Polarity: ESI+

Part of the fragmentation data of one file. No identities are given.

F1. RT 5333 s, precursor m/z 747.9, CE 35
Dominant at m/z 687.0, 704.8.
Major at m/z 575.7, 636.1, 680.9, 691.0, 703.1, 707.2, 728.3, 731.0, 733.7, 735.4, 738.4.
Minor at m/z 371.2, 428.3, 488.7, 588.5, 605.8, 622.9, 660.4, 719.4, 729.5.

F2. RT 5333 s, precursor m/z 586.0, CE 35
Dominant at m/z 408.9, 447.1, 504.4.
Major at m/z 237.2, 294.9, 371.2, 382.8, 508.7, 509.9, 526.0, 567.3, 574.2, 575.1.
Minor at m/z 216.1, 433.1, 446.4, 462.3, 473.5, 506.7, 544.1, 566.4, 568.4.

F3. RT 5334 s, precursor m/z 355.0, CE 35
Dominant at m/z 284.9.
Major at m/z 267.0, 294.0.
Minor at m/z 266.0, 269.0, 284.2, 295.1, 299.0, 310.8, 313.1, 331.9, 336.2, 337.3, 339.2, 354.9.
Trace at m/z 209.7, 237.9, 311.9, 327.9, 328.9, 343.8, 351.5.

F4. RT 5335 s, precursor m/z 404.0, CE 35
Dominant at m/z 385.3, 388.2.
Major at m/z 360.2, 386.3, 395.1, 404.0.
Minor at m/z 262.8, 275.1, 290.6, 327.3, 329.0, 343.2, 344.1, 345.2, 347.1, 348.2, 359.2, 361.0, 377.8, 387.2, 389.2, 393.6.

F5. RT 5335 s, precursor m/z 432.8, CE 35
Dominant at m/z 360.6, 361.6, 414.3.
Major at m/z 314.1, 320.8, 322.7, 343.4, 344.2, 358.1, 358.9, 374.6, 376.1, 389.0, 391.9, 409.9, 415.2, 416.3, 418.4, 421.0, 423.8.
Minor at m/z 362.3, 380.0.

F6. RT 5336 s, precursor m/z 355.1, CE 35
Dominant at m/z 285.0.
Major at m/z 267.0, 354.8.
Minor at m/z 311.0, 331.8, 336.5, 337.2, 339.0, 344.7, 352.2.
Trace at m/z 269.0, 281.1, 295.0, 299.0, 310.3, 311.9, 313.0, 314.0, 327.3, 328.6, 330.8, 346.0.

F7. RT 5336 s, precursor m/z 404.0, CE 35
Dominant at m/z 388.2.
Major at m/z 385.3, 386.2.
Minor at m/z 231.0, 276.9, 288.2, 312.2, 319.7, 329.2, 342.2, 343.2, 345.3, 347.2, 349.3, 356.5, 358.8, 360.1, 361.1, 387.2, 389.4, 395.3, 403.7.

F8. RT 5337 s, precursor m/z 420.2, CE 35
Dominant at m/z 402.3.
Major at m/z 292.1, 345.6, 361.0, 364.1, 376.0, 396.9, 401.4.
Minor at m/z 303.9, 307.4, 329.9, 331.4, 347.5, 348.3, 356.2, 360.0, 363.2, 375.0, 376.9, 378.0, 391.9, 403.1.

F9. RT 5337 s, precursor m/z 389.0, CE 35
Dominant at m/z 370.3.
Minor at m/z 296.3, 314.4, 315.2, 333.2, 371.3, 388.9.
Trace at m/z 266.2, 275.9, 278.1, 279.0, 318.7, 324.1, 328.3, 329.2, 332.0, 334.1, 335.1, 352.6, 361.7, 372.5, 386.3.

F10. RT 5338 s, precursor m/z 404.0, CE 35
Dominant at m/z 388.2.
Major at m/z 385.3, 386.2, 394.6, 403.7.
Minor at m/z 283.1, 287.1, 288.0, 327.0, 328.9, 330.1, 332.1, 342.2, 343.3, 345.3, 347.2, 358.9, 359.9, 360.9, 387.3, 389.2, 390.5.

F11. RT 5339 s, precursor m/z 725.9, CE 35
Dominant at m/z 632.9, 714.1, 716.1.
Major at m/z 353.1, 422.1, 449.9, 613.2, 667.8, 682.8, 708.5, 714.9, 716.8.
Minor at m/z 354.3, 485.4, 543.2, 546.6, 555.2, 576.6, 593.5, 616.5, 681.9, 707.6.

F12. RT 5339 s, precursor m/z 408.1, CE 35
Dominant at m/z 279.9, 288.1, 317.9.
Major at m/z 262.1, 335.4, 345.9, 389.2, 390.2.
Minor at m/z 211.9, 229.9, 242.1, 276.1, 277.9, 318.9, 330.5, 334.1, 336.0, 347.7, 351.2, 352.1, 363.3, 407.8.
